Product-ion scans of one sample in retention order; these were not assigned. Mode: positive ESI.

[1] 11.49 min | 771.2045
Major:
725.8774 / 725.5410 / 726.2100 / 726.5407 / 726.8758 / 769.5639 / 395.2782 / 727.2031
Minor:
496.3651 / 725.9572 / 511.3640 / 730.8536 / 453.8481 / 768.9103 / 342.2354 / 467.3383 / 540.3978 / 409.3011 / 468.3444 / 215.1540 / 410.3005 / 593.4291 / 389.2775 / 740.5510 / 679.5007 / 453.3283 / 424.3007 / 437.3333 / 726.0665 / 621.4630 / 189.0353 / 424.8005 / 727.5408 / 750.2480 / 726.9554 / 419.2803

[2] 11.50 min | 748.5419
Major:
725.8778 / 726.2138 / 725.5443 / 726.5470 / 726.8818
Minor:
727.2158 / 746.2125 / 745.5661 / 704.0098 / 746.5694 / 744.8863 / 700.5275 / 706.5399 / 482.3441 / 726.6801 / 727.5529 / 724.9548 / 725.0960 / 706.1937 / 720.9429 / 684.1081 / 706.8136 / 721.5832 / 725.1703 / 91.9903 / 652.4119 / 726.1432 / 733.2241 / 204.1155 / 704.5159 / 745.2100 / 727.8592 / 726.7884 / 725.7698 / 186.1365 / 433.2953

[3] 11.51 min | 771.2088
Major:
725.8777 / 726.2154 / 725.5463 / 726.5472 / 726.8766
Minor:
727.2187 / 505.3730 / 409.2895 / 569.4183 / 598.4293 / 656.4836 / 769.2554 / 380.2738 / 366.2489 / 679.5057 / 740.5756 / 395.2762 / 725.9771 / 395.7770 / 429.3193 / 627.9570 / 686.0107 / 186.1346 / 740.8931 / 769.5823 / 496.3665 / 447.3238 / 525.8918 / 725.4426 / 438.8191 / 570.4193 / 569.9135 / 390.2891 / 563.4126 / 230.9988 / 424.3042

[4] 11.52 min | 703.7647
Major:
703.7744 / 380.2694 / 701.5363 / 157.1338 / 163.0104 / 701.8609 / 466.0027 / 545.3881 / 89.0660 / 410.2800 / 693.3845 / 373.2676 / 494.6689 / 495.3456 / 374.2487 / 555.7390 / 583.4465 / 395.2811 / 586.0945 / 655.9865 / 699.5176 / 145.9622 / 377.2529 / 431.8192 / 696.0598 / 431.3096 / 475.3351 / 667.7322

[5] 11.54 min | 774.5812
Major:
774.5838 / 726.2172 / 725.8819 / 725.5392
Minor:
726.5489 / 726.8854 / 395.2762 / 535.3947 / 621.4641 / 172.1223 / 438.3270 / 447.3333 / 431.3080 / 511.8787 / 410.3007 / 496.8630 / 505.3681 / 409.2906 / 727.2144 / 467.3398 / 516.3709 / 731.2015 / 424.3070 / 738.5525 / 331.2254 / 175.1450 / 438.8271 / 693.7726 / 375.2526 / 540.9006 / 466.3465 / 496.3634 / 540.4098 / 547.3982

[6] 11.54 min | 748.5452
Major:
725.8810 / 725.5455 / 726.2131 / 726.5547 / 745.5654 / 726.8831
Minor:
744.8799 / 727.2117 / 744.9203 / 725.7369 / 726.3145 / 746.5349 / 745.8966 / 745.2247 / 726.0492 / 746.2380 / 715.2748 / 720.6977 / 721.1301 / 726.1389 / 343.2404 / 715.0176 / 714.4882 / 331.2409 / 687.1801 / 746.8526 / 433.0392 / 726.0247 / 378.9326 / 706.8665 / 714.7692 / 460.3214 / 725.8077 / 706.5218 / 733.5311 / 451.3149

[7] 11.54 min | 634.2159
Major:
634.2222 / 158.9766 / 489.3293 / 359.2370 / 387.2554 / 382.9369 / 438.3215 / 333.9092 / 488.8720 / 273.1617 / 518.8863 / 158.1986 / 533.3959 / 323.2000 / 374.2529 / 438.7961 / 564.4058 / 421.3086 / 433.3167 / 497.3436 / 489.8528 / 504.3598 / 629.4579 / 90.9788 / 202.8877 / 261.1495 / 395.2775 / 301.2277 / 454.3185 / 475.0113 / 630.5088

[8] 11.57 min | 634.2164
Major:
634.2142 / 417.2922 / 490.8457 / 163.0052 / 496.3635 / 444.6659 / 469.6660 / 117.1040 / 175.1451 / 180.9864 / 459.7706 / 315.2186 / 525.3972 / 431.3010 / 468.6670 / 521.7036 / 554.3851 / 302.1664 / 343.8997 / 475.3442 / 395.2765 / 562.4158 / 563.4229 / 577.4163 / 585.4287 / 614.1638 / 235.0488 / 512.3959 / 518.3895 / 435.9683 / 541.4163

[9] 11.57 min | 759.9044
Major:
759.9041
Minor:
740.5547 / 740.8802 / 740.2137 / 496.8704 / 516.3863 / 756.2243 / 409.3023 / 554.9127 / 518.3752 / 467.8347 / 380.2711 / 505.3585 / 741.2281 / 754.6299 / 725.5400 / 489.5130 / 656.4801 / 519.3948 / 754.8484 / 737.5443 / 610.4251 / 393.7724 / 186.1330 / 446.3108 / 518.8694 / 108.0875 / 677.7580

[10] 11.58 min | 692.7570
Major:
692.7549 / 133.0959 / 628.4498 / 685.3875 / 439.8260 / 688.6181 / 395.2808 / 656.2390 / 592.2950 / 500.3399 / 691.1976 / 499.7042 / 690.0273 / 215.1386 / 583.4541 / 338.2274 / 688.8372 / 213.0309 / 409.2758 / 599.9398 / 364.2438 / 381.3119 / 473.3655
Minor:
464.4245 / 496.3665 / 256.1805 / 497.3462 / 504.3546 / 689.7036 / 690.8470 / 282.0046 / 666.0296 / 678.4931 / 690.4897 / 418.2734 / 562.4141

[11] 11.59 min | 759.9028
Major:
759.9036
Minor:
740.2216 / 438.3175 / 740.5612 / 99.0874 / 505.3769 / 518.3747 / 467.3401 / 548.3950 / 740.8929 / 489.3498 / 487.3524 / 755.9073 / 489.8536 / 666.4814 / 215.0450 / 460.8349 / 725.7741 / 554.4059 / 375.2547 / 547.8961 / 313.2165 / 699.4005 / 706.8624 / 712.2177 / 409.2853 / 247.8517

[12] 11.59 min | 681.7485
Major:
681.7485 / 504.3603 / 454.3198 / 417.2877 / 191.1408 / 461.3257 / 627.4657 / 424.3242 / 482.3360 / 584.9189 / 678.2394
Minor:
267.1877 / 418.7934 / 441.0005 / 668.5707 / 402.2952 / 371.7753 / 407.7925 / 343.2385 / 628.4290 / 151.0933 / 393.1212 / 405.9680 / 483.3172 / 593.4436 / 645.4835 / 674.8102 / 175.9086 / 512.3517 / 585.2946 / 200.7914 / 460.3242 / 468.8212 / 293.1730 / 533.4011 / 592.9233

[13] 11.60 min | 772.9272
Major:
725.8786 / 725.5438 / 726.2137 / 726.5436 / 453.8213 / 447.3266 / 726.8877 / 409.2961 / 511.8667 / 438.3150 / 770.2526
Minor:
453.3181 / 627.4539 / 395.2747 / 342.2422 / 117.0986 / 424.3013 / 540.3911 / 402.2831 / 496.3540 / 725.4763 / 361.2406 / 770.5668 / 525.3777 / 380.2791 / 489.8611 / 394.2741 / 496.8511 / 518.8721 / 554.4080 / 568.4067 / 740.2925 / 175.1434 / 366.7594

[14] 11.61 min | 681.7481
Major:
681.7496
Minor:
519.3623 / 357.2504 / 623.4308 / 518.3661 / 569.4088 / 435.2788 / 678.4937 / 446.6511 / 656.9886 / 482.3561 / 474.6746 / 410.2912 / 489.3366 / 388.2708 / 286.1792 / 396.2650 / 642.4858 / 374.2542 / 424.3036 / 635.0947 / 324.1289 / 363.2158 / 438.3271 / 450.3131 / 135.1133 / 366.2412 / 451.3005 / 604.7692

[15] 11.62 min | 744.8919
Major:
744.8925 / 725.8768 / 725.5439 / 726.2115 / 741.2185 / 741.5579 / 741.8782 / 726.5406 / 740.9004
Minor:
389.2797 / 117.1002 / 313.2270 / 409.2976 / 583.4301 / 726.8752 / 467.3437 / 197.1303 / 437.3156 / 603.4548 / 228.8334 / 525.3824 / 728.2456 / 447.3233 / 584.4506 / 621.4584 / 725.0410 / 206.1538 / 186.1386 / 701.8420

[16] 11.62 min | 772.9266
Major:
725.8781 / 725.5424 / 726.2141 / 726.5482 / 366.2524 / 726.8725 / 395.2798 / 482.3532 / 447.3308 / 525.3782 / 453.3293 / 554.4071 / 467.8449 / 424.3025 / 540.3953 / 598.4428 / 496.8695 / 389.2838 / 540.8929 / 186.1364 / 727.5626 / 197.1255 / 230.1700 / 380.2725 / 554.9080
Minor:
723.5040 / 460.3326 / 654.9875 / 569.4232 / 115.0828 / 409.2854 / 439.3256 / 726.8804 / 431.3122

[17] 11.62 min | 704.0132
Major:
704.0128 / 569.4832 / 670.4929 / 629.4509 / 505.3424 / 177.0257 / 403.9476 / 688.0068 / 395.2732 / 582.4028 / 417.2813 / 409.7902 / 215.1557 / 374.2287 / 634.4686 / 657.9826 / 670.7416 / 701.5262 / 335.0353 / 548.3810 / 688.4918 / 244.1816 / 451.3262 / 505.3812 / 226.9654 / 436.9685 / 467.8375 / 508.6086 / 393.2473

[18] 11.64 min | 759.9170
Major:
759.9178
Minor:
740.5726 / 467.3523 / 402.2939 / 438.3255 / 447.3323 / 380.2755 / 410.2989 / 496.3680 / 723.5591 / 518.3885 / 525.3965 / 115.0818 / 460.3334 / 576.4299 / 186.1367 / 740.8134 / 740.8975 / 724.5867 / 460.8544 / 371.2674 / 433.3127 / 489.3699 / 505.3763 / 438.8269 / 547.4134 / 662.5131 / 726.3000 / 525.8913 / 737.5588 / 741.2214 / 605.9564

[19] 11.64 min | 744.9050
Major:
744.9065 / 726.2214 / 725.5559 / 725.8918
Minor:
726.5606 / 351.2516 / 741.2373 / 740.8975 / 438.3214 / 247.8456 / 621.4725 / 741.9501 / 409.3063 / 738.5700 / 726.8954 / 583.9351 / 525.8973 / 380.2792 / 496.3730 / 563.4211 / 693.0244 / 741.8897 / 524.3928 / 679.5262 / 467.3421 / 592.9586 / 438.8295 / 447.3287

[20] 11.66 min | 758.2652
Major:
489.3571 / 547.9092 / 99.0866 / 375.2665 / 505.3766 / 409.3008 / 438.3200 / 721.5515 / 460.3521 / 467.3486 / 755.9080 / 351.2543 / 490.3666 / 157.1152 / 380.2775 / 754.9007 / 549.3987 / 755.2429 / 641.9890 / 447.3327 / 737.5684 / 518.3828 / 547.4056 / 622.4645 / 179.1275 / 157.1372 / 373.2678 / 583.4530 / 489.8590 / 755.6268 / 518.8936 / 749.4745 / 738.5647

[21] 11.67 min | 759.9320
Major:
759.9321
Minor:
460.3439 / 375.2726 / 467.3573 / 447.3438 / 496.3832 / 389.2931 / 489.3739 / 431.3197 / 666.5240 / 371.2805 / 438.3339 / 197.1401 / 737.5787 / 489.8743 / 402.3010 / 549.4144 / 342.2513 / 409.3121 / 402.7950 / 547.9239 / 574.9501 / 706.8862 / 480.3634 / 519.4003 / 547.4072 / 299.2103 / 740.9075 / 99.0899 / 433.3271 / 431.8239 / 380.2835 / 409.8195 / 460.8478

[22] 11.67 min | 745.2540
Major:
745.2558 / 725.5704
Minor:
725.9061 / 726.2383 / 409.3095 / 467.8558 / 233.2017 / 447.3366 / 467.3547 / 554.4275 / 554.9311 / 496.3826 / 737.5767 / 468.3716 / 496.8820 / 497.3851 / 563.4356 / 505.3907 / 175.1507 / 438.3304 / 525.4031 / 525.9069 / 725.8071 / 726.9060 / 186.1439 / 409.8138 / 622.4849 / 313.2319 / 726.5750 / 342.2550 / 410.3021 / 720.0555

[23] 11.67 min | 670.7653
Major:
670.7693 / 634.2422 / 395.2992 / 439.3153
Minor:
491.3696 / 583.9609 / 540.4047 / 319.1992 / 447.3480 / 570.4205 / 666.6796 / 426.0044 / 438.3158 / 431.3165 / 411.3081 / 461.3251 / 441.6728 / 667.7792 / 668.0045 / 381.8071 / 397.2919 / 668.4778 / 197.1335 / 458.3559 / 467.3608 / 541.3981 / 187.1342 / 360.0499 / 648.6725

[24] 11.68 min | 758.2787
Major:
460.3481 / 467.3521 / 505.3877 / 563.4327 / 525.4034 / 460.8496 / 380.2852 / 496.3781 / 755.9193 / 233.1966 / 496.8796 / 525.9073 / 564.4515 / 402.3007 / 447.3406 / 351.2580 / 389.2921 / 491.3635 / 679.5258 / 583.9502 / 322.2341 / 680.5463 / 235.1823 / 755.1968 / 433.3209 / 446.3142 / 186.1402 / 489.3709 / 518.4005 / 342.2513 / 723.5704 / 497.3817 / 737.5728 / 693.0640

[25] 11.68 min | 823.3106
Major:
823.3117 / 774.6198 / 774.2715
Minor:
759.9307 / 774.9387 / 381.2651 / 468.3418 / 776.0569 / 740.0482 / 158.1140 / 725.8553 / 494.3813 / 641.4873 / 788.1271 / 725.9340 / 372.2762 / 763.9150 / 300.2245 / 485.3260 / 526.9044 / 765.9329 / 769.5906 / 775.2717 / 775.6196 / 518.8976 / 410.8083 / 467.8492 / 149.1333 / 267.8642 / 558.0012 / 715.4484 / 725.5582 / 344.2486 / 410.3007 / 575.4408 / 650.3394

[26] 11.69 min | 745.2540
Major:
745.2534
Minor:
725.5674 / 725.9032 / 467.8524 / 496.3755 / 409.3094 / 467.3537 / 726.2496 / 737.5743 / 554.4286 / 679.5275 / 447.3364 / 371.2759 / 505.3870 / 342.2535 / 496.8742 / 313.2284 / 726.5723 / 380.2863 / 563.4322 / 525.4114 / 409.8077 / 526.4089 / 389.2928 / 438.3322 / 350.2494 / 641.4929 / 738.5847 / 186.1379 / 704.0295 / 583.4525 / 642.5045 / 380.7891 / 322.2354

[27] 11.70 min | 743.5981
Major:
740.5738 / 438.3338 / 467.3576 / 496.3752 / 447.3387 / 409.3091 / 438.8326 / 679.5256 / 496.8839 / 157.1188 / 467.8553 / 313.2310 / 740.2452 / 741.2474 / 380.2835 / 389.2931 / 740.0685 / 117.1045 / 738.5841 / 554.4297 / 525.4007 / 740.3104 / 621.4692 / 740.9256 / 505.3887 / 737.5782 / 740.6627 / 157.1405 / 371.2860 / 740.7307 / 233.1986 / 564.4509 / 186.1442 / 740.8208 / 458.3534

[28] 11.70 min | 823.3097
Major:
823.3092 / 774.9366 / 774.5974 / 775.2999 / 760.2605 / 216.1559 / 745.2666 / 775.2612
Minor:
744.9167 / 726.2499 / 555.9232 / 759.5897 / 745.5951 / 741.7675 / 314.1924 / 380.7815 / 809.8670 / 634.0104 / 760.8943 / 662.5166 / 765.2327 / 215.1633 / 81.0798 / 446.3396 / 504.8897 / 185.0051 / 496.3803 / 704.2812 / 774.2838 / 438.3409 / 725.5770 / 489.8642 / 703.5481 / 794.3104 / 429.8157 / 759.9275

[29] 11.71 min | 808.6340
Major:
808.6372 / 759.9265 / 760.2585 / 759.5829 / 760.6139
Minor:
115.0845 / 431.3338 / 761.2741 / 760.9454 / 366.7761 / 525.4190 / 388.2855 / 533.3970 / 620.4741 / 679.5404 / 504.3716 / 619.4776 / 754.9449 / 649.5069 / 429.3336 / 89.9681 / 481.3477 / 277.2370 / 116.0904 / 563.4373 / 745.2590 / 263.2149 / 786.5859 / 99.0902 / 750.9191 / 760.0804 / 475.3503 / 651.0278 / 751.2460 / 740.8134 / 474.8794

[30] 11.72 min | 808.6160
Major:
808.6163 / 759.9160 / 759.5833 / 760.5860 / 760.9189
Minor:
215.1647 / 760.2467 / 745.5579 / 380.2810 / 438.8262 / 641.4726 / 496.3700 / 409.8016 / 409.2946 / 419.3245 / 751.5817 / 467.8600 / 744.9039 / 760.1109 / 439.3261 / 795.7849 / 755.2570 / 764.6230 / 783.5894 / 725.8843 / 721.5388 / 157.1153 / 248.1904 / 739.7933 / 793.0337 / 806.5156 / 460.3736 / 562.4188 / 729.5344 / 758.7523 / 380.7813

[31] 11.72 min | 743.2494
Major:
438.3219 / 447.3295 / 740.5618 / 389.2804 / 467.3428 / 525.3900 / 409.2989 / 467.8493 / 117.0995 / 438.8241 / 583.4410 / 186.1391 / 737.5637 / 563.4202 / 505.3754 / 554.4194 / 244.1805 / 554.9139 / 621.4657 / 740.8174 / 740.3025 / 679.5118 / 740.2335 / 525.8931 / 741.2369 / 506.3779 / 553.4128 / 641.9895 / 233.1959 / 380.2791

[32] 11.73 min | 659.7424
Major:
659.7419 / 454.3195 / 381.7634 / 656.9820
Minor:
347.2302 / 424.3098 / 642.1375 / 409.7964 / 583.4433 / 496.3655 / 656.2535 / 438.3262 / 374.2551 / 223.8236 / 475.8577 / 504.3656 / 541.3973 / 608.4307 / 89.0690 / 388.2700 / 139.0841 / 366.7624 / 368.2701 / 538.3931 / 410.2935 / 518.3872 / 538.0748 / 612.9398 / 450.9907

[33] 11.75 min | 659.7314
Major:
659.7325 / 644.9639 / 656.7252 / 439.3109 / 474.0069 / 158.9772 / 316.2055 / 417.3197 / 405.2731 / 425.8015 / 623.3376 / 406.9477 / 469.3240 / 496.3423 / 561.7357 / 237.0448
Minor:
255.0218 / 438.3047 / 468.3281 / 512.3429 / 583.4172 / 395.3018 / 446.7995 / 656.1941 / 645.9694 / 652.3867

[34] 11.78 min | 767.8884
Major:
745.2216 / 744.8873 / 745.5585 / 745.8844 / 725.8638 / 746.2244 / 765.8871 / 746.8934 / 765.2477 / 764.8871
Minor:
745.3504 / 746.3734 / 714.7694 / 745.4882 / 746.5685 / 740.1844 / 744.6880 / 744.4200 / 745.0002 / 545.4029 / 745.6738 / 487.9148 / 259.1817 / 155.1095 / 729.5355 / 750.3713 / 726.2060 / 263.2043 / 682.0198 / 489.7036 / 725.5356 / 764.3992 / 666.5076 / 730.8409 / 492.1174 / 500.3011

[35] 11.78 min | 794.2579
Major:
794.2595 / 745.5599 / 745.8912 / 745.2237 / 746.2277 / 774.5770 / 395.7829 / 746.5569 / 746.8951 / 744.8865 / 489.3561 / 744.2845 / 774.9227
Minor:
603.9501 / 99.0909 / 103.0601 / 745.1110 / 525.8736 / 724.0631 / 273.1989 / 328.2131 / 751.5699 / 681.4974 / 760.2444 / 496.3537 / 709.5173 / 724.5182 / 215.1897 / 744.6642 / 765.0699 / 262.1442 / 497.8629 / 778.1022 / 366.2489 / 591.2852 / 743.9428

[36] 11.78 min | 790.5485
Major:
744.8863 / 745.2252 / 745.5538 / 745.8918 / 746.2184 / 453.3181 / 745.7013
Minor:
409.7986 / 409.2853 / 746.4392 / 746.8953 / 729.0363 / 746.5604 / 685.5013 / 344.2441 / 747.6564 / 726.2086 / 743.8886 / 737.5669 / 756.3298 / 788.9075 / 788.0638 / 233.1857 / 466.3256 / 563.4030 / 745.3360 / 99.0869 / 151.0681 / 540.3746 / 366.7461 / 564.4059 / 158.9759 / 789.0483 / 308.2213 / 744.7139 / 229.1596

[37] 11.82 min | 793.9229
Major:
793.9232 / 745.2236 / 744.8878 / 745.5559 / 745.8925 / 746.2199
Minor:
746.5576 / 540.3868 / 681.0080 / 424.7892 / 541.3853 / 438.3156 / 147.1068 / 482.8400 / 651.4664 / 745.0551 / 594.4318 / 424.2919 / 524.3692 / 745.1572 / 539.3796 / 734.9099 / 205.1548 / 431.8080 / 657.4829 / 661.5285 / 744.2848 / 380.2737 / 750.5416 / 460.3349 / 148.9987 / 157.1115 / 429.8356 / 452.8120 / 535.3748 / 176.1452

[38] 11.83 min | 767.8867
Major:
745.2215 / 744.8890 / 745.5562 / 745.8919 / 746.2234
Minor:
746.5472 / 438.3103 / 764.2172 / 745.7765 / 725.5252 / 764.9122 / 749.8467 / 745.4520 / 682.4765 / 763.9034 / 725.8649 / 764.8684 / 749.9736 / 699.2548 / 745.0701 / 688.4987 / 765.2906 / 765.2281 / 460.3346 / 745.3234 / 465.2357 / 327.1550 / 495.8553 / 456.3084 / 746.0703 / 764.5717 / 766.0707 / 160.0480 / 495.3464 / 681.7288 / 726.5421

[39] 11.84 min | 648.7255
Major:
648.7213 / 482.3382 / 627.3347 / 645.5094
Minor:
89.0654 / 371.2713 / 533.2238 / 277.1959 / 527.4279 / 576.4229 / 600.0720 / 424.7971 / 547.4661 / 389.2814 / 176.9190 / 497.3555 / 612.2003 / 303.1916 / 405.2839 / 299.2170 / 584.4282 / 455.3195

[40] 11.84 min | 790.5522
Major:
744.8871 / 745.5528 / 745.2248 / 745.8925 / 746.2234
Minor:
477.3337 / 627.9645 / 303.1927 / 489.3505 / 709.4919 / 496.8698 / 157.1314 / 395.2829 / 467.3365 / 117.0975 / 424.2938 / 621.4550 / 453.3221 / 739.5786 / 746.1101 / 767.5543 / 87.0506 / 97.0708 / 719.1608 / 317.0037 / 394.2630 / 747.8929 / 741.1310 / 206.1525 / 789.0369 / 186.1386 / 343.7352 / 788.5846 / 744.3981 / 788.9135 / 380.2611

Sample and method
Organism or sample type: Mus musculus
MS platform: maXis
Time: day after treatment: d14
Method: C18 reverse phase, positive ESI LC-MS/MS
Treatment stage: Post-treatment
Treatment: pHMO in drinking water
Material: feces
